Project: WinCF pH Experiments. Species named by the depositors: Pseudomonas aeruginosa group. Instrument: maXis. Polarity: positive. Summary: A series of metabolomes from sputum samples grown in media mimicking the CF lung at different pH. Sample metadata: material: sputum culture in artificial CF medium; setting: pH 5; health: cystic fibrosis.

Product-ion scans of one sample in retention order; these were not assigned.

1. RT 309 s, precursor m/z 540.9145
153.0002 (13), 200.9554 (12), 202.9523 (19), 210.0675 (20), 352.9502 (61), 353.9505 (17), 354.9466 (100), 355.9458 (22), 379.0342 (75), 380.0303 (13), 381.0313 (87), 444.9165 (12), 538.9181 (12), 540.9141 (43)

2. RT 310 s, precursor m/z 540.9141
152.9986 (26), 200.9519 (26), 202.9510 (33), 210.0672 (43), 352.9483 (77), 353.9514 (16), 354.9463 (100), 355.9498 (17), 379.0330 (98), 380.0374 (22), 381.0318 (97), 382.0363 (21), 538.9151 (24), 540.9136 (49)

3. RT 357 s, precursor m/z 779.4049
152.0558 (12), 164.9211 (14), 266.2857 (13), 303.2294 (100), 304.2362 (19), 305.2384 (13), 321.2355 (11), 375.0867 (13), 375.3370 (13), 429.9097 (13), 438.2086 (13), 464.2164 (13), 596.2068 (12), 651.0713 (12)

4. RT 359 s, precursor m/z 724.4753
184.0737 (11), 204.0848 (8), 243.1328 (10), 265.2845 (8), 288.2937 (13), 340.2445 (9), 356.9144 (8), 377.1649 (9), 391.1866 (8), 437.1945 (100), 438.1992 (36), 439.1543 (9), 456.8030 (9), 530.0410 (9)

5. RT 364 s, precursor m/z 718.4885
182.8846 (12), 184.0685 (14), 246.8942 (9), 284.8676 (9), 294.9636 (9), 304.2844 (100), 305.2875 (20), 305.3360 (9), 430.8578 (14), 437.1907 (30), 438.1893 (12), 571.5955 (10), 578.5121 (13), 594.1210 (10)

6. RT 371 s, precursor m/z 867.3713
249.1671 (2), 263.0066 (2), 342.2306 (2), 437.1922 (5), 437.2578 (3), 438.1957 (6), 452.5426 (2), 453.1683 (100), 454.1720 (23), 455.0452 (2), 455.1695 (12), 456.1789 (2), 457.1934 (2), 605.5424 (3)

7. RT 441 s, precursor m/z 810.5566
84.0121 (16), 146.9807 (14), 165.1037 (17), 182.1303 (14), 184.0726 (100), 193.1241 (15), 273.2150 (14), 282.2772 (15), 291.2330 (24), 339.2835 (13), 409.2475 (18), 483.3237 (19), 504.3254 (15), 605.6017 (23)

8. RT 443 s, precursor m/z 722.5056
89.0580 (31), 121.0660 (26), 133.0857 (37), 165.0887 (18), 177.1113 (20), 184.0724 (100), 221.1340 (20), 247.2079 (21), 291.2302 (41), 335.2592 (21), 578.5285 (14), 579.5301 (15), 705.4719 (13), 722.4948 (30)

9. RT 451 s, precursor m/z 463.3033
121.0641 (8), 156.0817 (8), 157.0725 (8), 160.9628 (8), 165.0897 (8), 184.0687 (10), 210.0457 (8), 234.1450 (8), 294.3153 (20), 312.3299 (10), 345.1976 (8), 360.3021 (8), 377.1879 (11), 463.3056 (100)

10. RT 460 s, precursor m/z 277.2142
96.0857 (11), 121.0281 (22), 128.0563 (10), 129.8668 (9), 135.1168 (9), 141.0837 (10), 149.0214 (100), 150.0235 (22), 150.1255 (9), 151.0794 (13), 156.1099 (10), 179.1115 (10), 179.1514 (10), 193.0992 (10)

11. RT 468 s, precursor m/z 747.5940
93.0661 (5), 117.0901 (5), 133.0816 (7), 138.0517 (7), 184.0718 (100), 185.0750 (15), 204.0868 (10), 265.2556 (6), 336.3104 (5), 367.2209 (5), 603.5307 (5), 604.5397 (7), 605.5500 (18), 606.5507 (17)

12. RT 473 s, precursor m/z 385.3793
79.0566 (14), 91.0559 (17), 94.0507 (14), 95.0827 (13), 96.0819 (20), 124.0858 (16), 156.1447 (15), 163.0732 (17), 179.0796 (13), 185.0987 (15), 225.1388 (13), 271.2819 (17), 324.3244 (100), 333.2955 (18)

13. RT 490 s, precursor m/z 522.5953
81.0611 (11), 88.0721 (14), 99.0763 (10), 112.0939 (11), 138.0985 (10), 177.1216 (13), 184.0712 (27), 240.0245 (10), 292.1982 (9), 298.3739 (9), 379.2599 (9), 449.4443 (9), 508.0236 (10), 522.5936 (100)

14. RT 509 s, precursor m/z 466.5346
107.0524 (11), 121.0858 (11), 140.0725 (20), 209.1507 (11), 216.9348 (11), 237.1169 (11), 281.2193 (13), 281.2993 (12), 301.2272 (12), 303.7406 (11), 309.3102 (13), 341.3158 (11), 421.2816 (12), 466.5343 (100)

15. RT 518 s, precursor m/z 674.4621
184.0731 (46), 267.1216 (89), 268.1277 (20), 323.1852 (100), 324.1875 (26), 379.2486 (17), 415.1751 (44), 433.1862 (25), 434.1871 (19), 471.2374 (33), 489.2484 (27), 527.2983 (39), 528.3014 (14), 545.3086 (26)

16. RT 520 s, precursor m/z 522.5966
86.0947 (5), 99.0447 (5), 128.0653 (5), 139.1050 (5), 184.0759 (5), 210.1871 (5), 216.0605 (5), 221.1183 (5), 261.2208 (5), 270.3203 (7), 394.3975 (5), 519.5858 (4), 520.2543 (6), 522.5988 (100)

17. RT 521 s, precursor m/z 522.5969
125.0664 (4), 161.1293 (4), 184.0737 (10), 212.2323 (5), 258.2797 (4), 270.2821 (5), 270.3206 (5), 304.2987 (4), 352.3511 (4), 384.1884 (6), 414.3380 (4), 471.4051 (4), 504.5709 (4), 522.5964 (100)

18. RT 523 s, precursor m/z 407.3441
101.0709 (6), 169.0129 (7), 175.1537 (7), 184.0726 (60), 205.1996 (8), 250.1223 (7), 264.2688 (31), 265.2703 (9), 292.3055 (6), 324.1200 (7), 405.2567 (8), 405.2954 (16), 405.3345 (15), 407.3431 (100)

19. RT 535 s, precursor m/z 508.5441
125.0817 (13), 127.0547 (8), 165.0868 (9), 177.1319 (10), 183.0943 (11), 184.0710 (10), 186.0785 (10), 258.2759 (15), 282.3144 (10), 284.2898 (11), 286.3060 (8), 492.5498 (16), 493.5629 (11), 508.5434 (100)

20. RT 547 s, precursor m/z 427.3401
109.0979 (13), 130.1136 (15), 133.0987 (14), 158.0155 (14), 184.0710 (16), 189.1281 (15), 223.2098 (13), 267.1231 (13), 276.2808 (13), 324.3290 (46), 325.2873 (13), 325.3330 (29), 326.3027 (31), 427.3429 (100)

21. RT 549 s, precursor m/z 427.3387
88.0423 (21), 135.1293 (14), 189.1720 (13), 225.0551 (13), 242.0863 (15), 243.2227 (15), 254.2775 (13), 324.3246 (100), 325.3254 (23), 326.3022 (14), 345.3195 (13), 352.2056 (14), 425.1299 (19), 427.3366 (53)

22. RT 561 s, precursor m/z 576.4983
96.0934 (16), 123.1220 (17), 136.0667 (13), 219.1735 (31), 220.1780 (16), 251.2014 (13), 296.1427 (13), 298.3125 (100), 298.3595 (13), 299.3077 (17), 309.1724 (22), 424.2897 (14), 531.3424 (19), 576.5001 (81)

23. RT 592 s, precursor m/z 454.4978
101.0688 (28), 147.1518 (14), 199.2182 (14), 226.2511 (19), 254.2818 (25), 266.3018 (17), 282.3220 (22), 283.3166 (16), 308.3342 (15), 393.3785 (17), 413.2620 (14), 414.4025 (17), 436.4873 (30), 454.4970 (100)

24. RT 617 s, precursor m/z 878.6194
184.0735 (86), 264.2664 (67), 272.2652 (18), 506.4984 (33), 515.3989 (18), 518.4906 (62), 519.5012 (45), 536.5030 (100), 537.5052 (36), 538.5071 (16), 698.5546 (42), 699.5598 (26), 761.5815 (19), 861.6235 (18)

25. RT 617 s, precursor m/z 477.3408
85.0980 (59), 105.0729 (53), 109.1047 (58), 124.0887 (100), 151.0698 (63), 155.0085 (71), 173.1026 (61), 238.8837 (73), 391.2998 (79), 437.3097 (53), 447.4078 (53), 475.3271 (87), 475.3785 (83), 475.4161 (51)

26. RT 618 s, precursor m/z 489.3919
96.0819 (41), 97.0939 (37), 109.1046 (41), 123.1155 (38), 124.0852 (100), 133.1028 (51), 176.0788 (36), 203.0950 (39), 221.0917 (38), 334.3232 (36), 337.3089 (69), 344.2271 (37), 426.4056 (34), 443.3854 (60)

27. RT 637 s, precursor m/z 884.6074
176.1415 (17), 177.1110 (13), 236.7650 (14), 255.2503 (17), 278.1674 (14), 284.0162 (16), 289.2494 (13), 305.9900 (25), 317.2212 (13), 880.5496 (13), 882.1960 (13), 882.4929 (23), 882.6940 (16), 884.6028 (100)

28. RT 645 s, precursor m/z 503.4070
91.0518 (50), 204.0872 (50), 206.1227 (63), 218.0103 (47), 251.1161 (48), 256.2598 (100), 256.3023 (50), 284.2926 (46), 374.2781 (46), 406.0679 (52), 459.3348 (73), 500.5214 (69), 501.3835 (76), 501.4505 (73)

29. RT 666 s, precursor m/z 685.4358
89.1032 (18), 177.1146 (17), 207.1244 (19), 262.2468 (21), 293.3141 (17), 334.2906 (19), 341.2464 (22), 397.3481 (16), 459.4539 (19), 496.4509 (16), 508.5800 (17), 548.4958 (19), 552.3304 (22), 685.4387 (100)

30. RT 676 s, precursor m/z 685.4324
88.0403 (13), 119.0903 (15), 120.0794 (12), 122.0721 (12), 124.0833 (16), 135.8533 (13), 181.0131 (13), 208.1254 (13), 265.2809 (19), 297.3033 (13), 314.3034 (16), 496.2612 (15), 609.3832 (18), 685.4329 (100)

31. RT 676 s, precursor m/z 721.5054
60.9951 (17), 102.0564 (22), 184.0716 (100), 215.1261 (19), 283.1993 (17), 293.1773 (17), 309.2876 (17), 494.5794 (16), 578.5333 (24), 579.5301 (26), 608.3883 (22), 663.4537 (21), 685.4440 (21), 719.5898 (16)

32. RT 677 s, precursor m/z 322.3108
97.0541 (10), 110.0565 (15), 112.0792 (12), 124.0701 (9), 124.0922 (9), 138.0961 (10), 143.0905 (11), 146.0278 (9), 150.1278 (9), 151.1403 (9), 223.1207 (9), 250.2131 (9), 262.1176 (9), 322.3105 (100)

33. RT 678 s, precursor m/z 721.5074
109.0943 (13), 151.1528 (13), 162.0948 (13), 184.0722 (100), 239.2402 (13), 284.2903 (15), 333.2484 (12), 339.1382 (13), 339.2824 (16), 538.5182 (18), 539.5272 (16), 551.3198 (15), 577.5167 (44), 605.5483 (15)

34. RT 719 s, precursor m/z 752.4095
146.0014 (8), 184.0730 (22), 254.2162 (8), 303.1139 (9), 307.3055 (9), 345.3822 (10), 445.3324 (8), 686.6002 (10), 709.3822 (100), 709.4643 (17), 710.3863 (42), 711.3781 (70), 712.3840 (25), 713.3788 (10)

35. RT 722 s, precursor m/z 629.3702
83.0508 (16), 123.1175 (17), 137.1329 (12), 179.1059 (13), 232.1172 (14), 264.2647 (13), 280.2598 (12), 289.1816 (15), 355.2858 (12), 397.1689 (13), 522.5770 (14), 569.5205 (13), 627.4932 (14), 629.3685 (100)

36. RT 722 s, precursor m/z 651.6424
81.0628 (12), 224.2801 (13), 252.2718 (16), 262.2510 (16), 264.2691 (100), 265.2693 (32), 282.2794 (19), 351.3774 (13), 383.1366 (12), 495.2607 (22), 496.2595 (14), 551.3209 (57), 607.3913 (36), 648.7324 (15)

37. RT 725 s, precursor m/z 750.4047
89.0561 (12), 144.1133 (13), 184.0706 (31), 185.0807 (11), 247.1629 (10), 605.5426 (11), 606.5537 (14), 607.5543 (13), 613.5991 (13), 693.4568 (12), 709.3793 (100), 710.3804 (42), 711.3774 (44), 712.3900 (18)

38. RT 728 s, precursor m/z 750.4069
108.0877 (16), 148.0869 (15), 176.1156 (16), 184.0709 (100), 207.8395 (16), 227.1989 (22), 522.6179 (25), 605.5568 (32), 606.5458 (16), 709.3809 (94), 710.3868 (46), 711.3785 (41), 712.3785 (31), 748.5886 (20)

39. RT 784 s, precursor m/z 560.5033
100.0843 (2), 133.0910 (2), 139.0724 (2), 164.1108 (2), 181.1234 (2), 189.0467 (2), 238.1533 (2), 256.1220 (2), 283.2304 (1), 306.2896 (2), 316.7480 (2), 513.4878 (2), 558.5497 (2), 560.5037 (100)

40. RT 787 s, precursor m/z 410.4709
109.0980 (13), 130.1613 (12), 177.1665 (20), 184.0737 (16), 186.2229 (12), 188.1425 (14), 201.1250 (13), 214.2490 (16), 240.2369 (14), 257.1052 (15), 320.2519 (13), 341.1430 (12), 367.1978 (14), 410.4699 (100)
